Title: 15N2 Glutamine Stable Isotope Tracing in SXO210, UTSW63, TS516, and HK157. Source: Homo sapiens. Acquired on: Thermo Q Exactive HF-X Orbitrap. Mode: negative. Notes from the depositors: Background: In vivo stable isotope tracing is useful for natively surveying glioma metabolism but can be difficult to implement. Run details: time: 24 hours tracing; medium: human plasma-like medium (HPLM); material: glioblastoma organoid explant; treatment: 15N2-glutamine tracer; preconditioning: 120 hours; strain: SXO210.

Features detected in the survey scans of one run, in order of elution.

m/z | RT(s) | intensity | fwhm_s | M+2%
142.051 | 514 | 7.4e5 | 10 | -
161.059 | 514 | 6.5e5 | 9 | -
115.076 | 514 | 3.7e5 | 329 | -
329.097 | 514 | 3.1e5 | 7 | -
114.056 | 514 | 2.5e5 | 32 | -
334.055 | 514 | 2.5e5 | 9 | -
351.079 | 514 | 2.2e5 | 7 | -
250.031 | 514 | 2.1e5 | 15 | -
223.028 | 514 | 1.7e5 | 51 | -
373.061 | 514 | 1.3e5 | 7 | -
99.020 | 514 | 1.1e5 | 22 | -
144.992 | 514 | 9.6e4 | 21 | -
182.044 | 515 | 9.0e5 | 8 | -
116.072 | 515 | 4.9e5 | 9 | -
198.018 | 515 | 3.4e5 | 9 | -
367.053 | 515 | 2.2e5 | 6 | -
389.035 | 515 | 1.8e5 | 7 | -
280.021 | 515 | 1.3e5 | 6 | -
201.041 | 515 | 1.2e5 | 10 | -
241.012 | 515 | 1.0e5 | 6 | -
135.045 | 515 | 8.7e4 | 14 | -
160.100 | 516 | 1.4e5 | 5 | -
130.051 | 516 | 8.1e4 | 11 | -
92.975 | 516 | 8.0e4 | 17 | -
218.067 | 518 | 1.9e5 | 9 | -
338.985 | 518 | 1.9e5 | 14 | -
264.047 | 518 | 1.2e5 | 9 | -
115.004 | 518 | 1.2e5 | 28 | -
272.883 | 518 | 1.2e5 | 18 | -
119.011 | 518 | 1.1e5 | 8 | -
133.027 | 519 | 4.0e5 | 7 | -
121.025 | 519 | 2.3e5 | 17 | -
143.035 | 519 | 1.2e5 | 19 | -
80.012 | 519 | 8.4e4 | 38 | -
155.038 | 519 | 8.3e4 | 13 | -
231.018 | 520 | 2.9e5 | 9 | -
210.932 | 520 | 1.4e5 | 8 | -
416.962 | 520 | 1.1e5 | 16 | -
154.012 | 520 | 9.3e4 | 6 | -
366.015 | 520 | 9.0e4 | 13 | -
90.028 | 520 | 6.5e4 | 6 | -
132.982 | 521 | 2.0e5 | 109 | -
164.012 | 522 | 1.0e6 | 16 | -
215.067 | 522 | 6.7e5 | 9 | -
351.013 | 522 | 4.8e5 | 11 | -
291.084 | 522 | 2.7e5 | 14 | -
174.955 | 522 | 1.6e5 | 15 | -
340.924 | 522 | 1.5e5 | 8 | -
276.099 | 522 | 1.1e5 | 8 | -
84.991 | 522 | 1.0e5 | 14 | -
333.024 | 522 | 9.5e4 | 11 | -
165.030 | 523 | 5.8e5 | 23 | -
165.007 | 523 | 4.2e5 | 9 | -
336.899 | 523 | 2.9e5 | 19 | -
163.062 | 523 | 2.6e5 | 43 | -
366.986 | 523 | 2.5e5 | 9 | -
354.032 | 523 | 1.4e5 | 9 | -
171.066 | 523 | 1.4e5 | 16 | -
262.955 | 523 | 1.2e5 | 10 | -
350.041 | 523 | 1.2e5 | 10 | -
270.102 | 524 | 6.1e5 | 390 | -
239.060 | 524 | 1.7e5 | 31 | -
114.980 | 524 | 1.7e5 | 18 | -
119.059 | 524 | 1.6e5 | 29 | -
202.975 | 524 | 1.6e5 | 14 | -
116.973 | 524 | 1.5e5 | 8 | -
257.925 | 524 | 1.2e5 | 10 | -
129.032 | 524 | 1.2e5 | 8 | -
448.990 | 524 | 8.3e4 | 5 | -
163.004 | 524 | 8.2e4 | 11 | -
269.212 | 524 | 5.9e4 | 9 | -
189.054 | 526 | 2.7e5 | 9 | -
269.005 | 526 | 2.0e5 | 16 | -
201.026 | 526 | 1.9e5 | 39 | -
144.067 | 526 | 1.3e5 | 14 | -
164.984 | 526 | 1.1e5 | 5 | -
149.945 | 526 | 6.6e4 | 7 | -
165.002 | 527 | 5.6e5 | 18 | -
145.051 | 527 | 4.0e5 | 9 | -
102.064 | 527 | 2.1e5 | 17 | -
284.979 | 527 | 1.6e5 | 33 | -
220.945 | 527 | 1.2e5 | 9 | -
247.022 | 527 | 1.2e5 | 22 | -
191.056 | 527 | 6.4e4 | 10 | -
353.028 | 528 | 5.9e5 | 13 | -
187.001 | 528 | 4.1e5 | 14 | -
242.985 | 528 | 1.2e5 | 31 | -
313.053 | 529 | 2.8e5 | 13 | -
96.977 | 529 | 1.1e5 | 38 | -
165.604 | 529 | 9.2e4 | 29 | -
124.040 | 529 | 9.2e4 | 16 | -
165.006 | 530 | 6.8e5 | 11 | -
100.986 | 530 | 3.0e5 | 25 | -
158.970 | 530 | 2.5e5 | 205 | -
108.022 | 530 | 1.1e5 | 19 | -
328.021 | 530 | 8.6e4 | 13 | -
77.040 | 531 | 8.7e5 | 25 | -
301.046 | 531 | 4.6e5 | 22 | -
98.025 | 531 | 3.0e5 | 184 | -
164.463 | 531 | 1.9e5 | 17 | -
